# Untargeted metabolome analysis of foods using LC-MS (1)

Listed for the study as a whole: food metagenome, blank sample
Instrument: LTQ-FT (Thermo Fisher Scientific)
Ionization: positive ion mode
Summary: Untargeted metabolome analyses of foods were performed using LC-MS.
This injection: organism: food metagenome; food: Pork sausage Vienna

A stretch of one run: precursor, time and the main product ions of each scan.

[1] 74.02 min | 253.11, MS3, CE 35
mz,intensity
128.922,5
151.106,100
185.059,11
210.617,7
227.403,8
237.887,7
238.682,12
241.359,17

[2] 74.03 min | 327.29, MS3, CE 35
mz,intensity
126.836,13
140.685,10
196.223,6
196.977,53
224.865,100

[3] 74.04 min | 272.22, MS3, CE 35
mz,intensity
134.960,5
200.970,100

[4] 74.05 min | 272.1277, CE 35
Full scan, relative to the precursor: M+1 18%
mz,intensity
201.001,100

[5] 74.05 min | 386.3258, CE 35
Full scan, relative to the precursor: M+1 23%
mz,intensity
196.905,12
224.830,30
243.219,7
272.097,14
273.230,21
327.310,100
368.283,7

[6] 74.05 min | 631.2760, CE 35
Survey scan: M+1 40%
mz,intensity
416.339,15
432.329,5
434.240,15
581.328,84
582.430,4
599.252,100
613.057,70

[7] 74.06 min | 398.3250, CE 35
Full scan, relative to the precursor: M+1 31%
mz,intensity
135.149,9
153.122,8
156.984,20
167.039,6
181.130,18
184.143,7
195.128,6
199.122,10
227.279,11
237.302,65
241.208,12
245.060,6
255.144,43
269.276,29
283.215,21
297.094,11
339.276,100
354.379,70
355.203,12
362.130,9
380.374,32
381.171,8

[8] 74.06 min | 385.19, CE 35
mz,intensity
272.223,100
353.265,5
367.161,15

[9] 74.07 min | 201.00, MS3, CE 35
mz,intensity
115.079,12
142.948,55
158.974,12
170.928,100
173.023,50

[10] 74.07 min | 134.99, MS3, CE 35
mz,intensity
75.883,100

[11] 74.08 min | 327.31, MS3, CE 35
mz,intensity
126.871,4
140.728,11
196.927,46
198.234,8
224.845,100
243.192,10
312.241,4
313.128,4

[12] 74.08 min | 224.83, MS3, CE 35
mz,intensity
206.030,100

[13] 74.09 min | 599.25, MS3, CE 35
mz,intensity
386.349,9
404.334,4
412.305,8
430.229,50
563.242,66
564.269,53
581.341,100
582.384,39
584.260,7

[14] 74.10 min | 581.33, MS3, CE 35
mz,intensity
521.340,8
553.358,10
563.364,100
566.372,11

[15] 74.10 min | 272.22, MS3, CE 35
mz,intensity
201.112,100

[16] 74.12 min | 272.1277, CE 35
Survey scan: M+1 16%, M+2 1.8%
mz,intensity
201.089,100

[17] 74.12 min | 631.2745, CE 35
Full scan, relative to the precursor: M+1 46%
mz,intensity
416.219,17
434.189,11
581.291,92
599.283,100
612.558,5
613.183,71

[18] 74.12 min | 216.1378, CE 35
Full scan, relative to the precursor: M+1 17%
mz,intensity
85.911,14
112.012,4
130.994,100

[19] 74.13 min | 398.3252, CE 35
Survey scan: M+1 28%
mz,intensity
123.038,5
149.184,12
153.072,5
156.964,19
163.095,11
167.142,8
181.200,5
199.056,7
219.200,39
227.092,8
237.234,60
241.175,13
255.170,40
257.251,5
269.134,14
283.166,28
339.171,100
354.227,26
355.406,22
380.243,21
398.331,12

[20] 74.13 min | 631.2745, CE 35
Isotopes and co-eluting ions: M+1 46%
mz,intensity
417.279,14
435.289,13
582.290,81
599.023,5
600.375,100
614.067,64

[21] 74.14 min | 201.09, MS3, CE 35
mz,intensity
114.944,17
143.009,50
159.002,14
171.060,100
173.034,56

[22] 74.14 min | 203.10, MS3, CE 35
mz,intensity
134.952,97
144.739,31
172.134,29
173.196,100
175.190,10
184.944,37

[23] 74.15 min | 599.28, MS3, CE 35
mz,intensity
386.385,5
404.343,4
430.313,59
563.313,63
564.333,40
581.368,100
582.466,31
584.154,7

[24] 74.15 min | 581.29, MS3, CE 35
mz,intensity
521.398,11
553.389,8
563.397,100
566.349,20

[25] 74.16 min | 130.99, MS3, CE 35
mz,intensity
103.020,100
122.794,6

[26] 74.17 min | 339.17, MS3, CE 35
mz,intensity
121.039,21
127.011,4
135.059,7
153.113,11
157.008,20
162.938,33
177.255,5
209.458,4
213.187,9
219.308,48
226.878,17
237.212,100
241.311,32
254.952,52
269.120,23
283.046,42

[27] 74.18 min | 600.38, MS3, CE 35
mz,intensity
386.804,11
413.073,10
430.382,32
431.099,36
564.245,80
565.293,68
582.305,100
583.317,60
585.402,8

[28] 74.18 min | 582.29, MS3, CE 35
mz,intensity
508.419,4
522.292,15
554.455,7
564.221,100
567.195,19

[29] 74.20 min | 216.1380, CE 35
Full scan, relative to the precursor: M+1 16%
mz,intensity
85.975,14
112.041,6
130.982,100

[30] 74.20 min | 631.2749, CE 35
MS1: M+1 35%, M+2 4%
mz,intensity
416.311,17
432.281,5
434.136,15
581.300,90
599.248,100
612.448,6
613.184,62
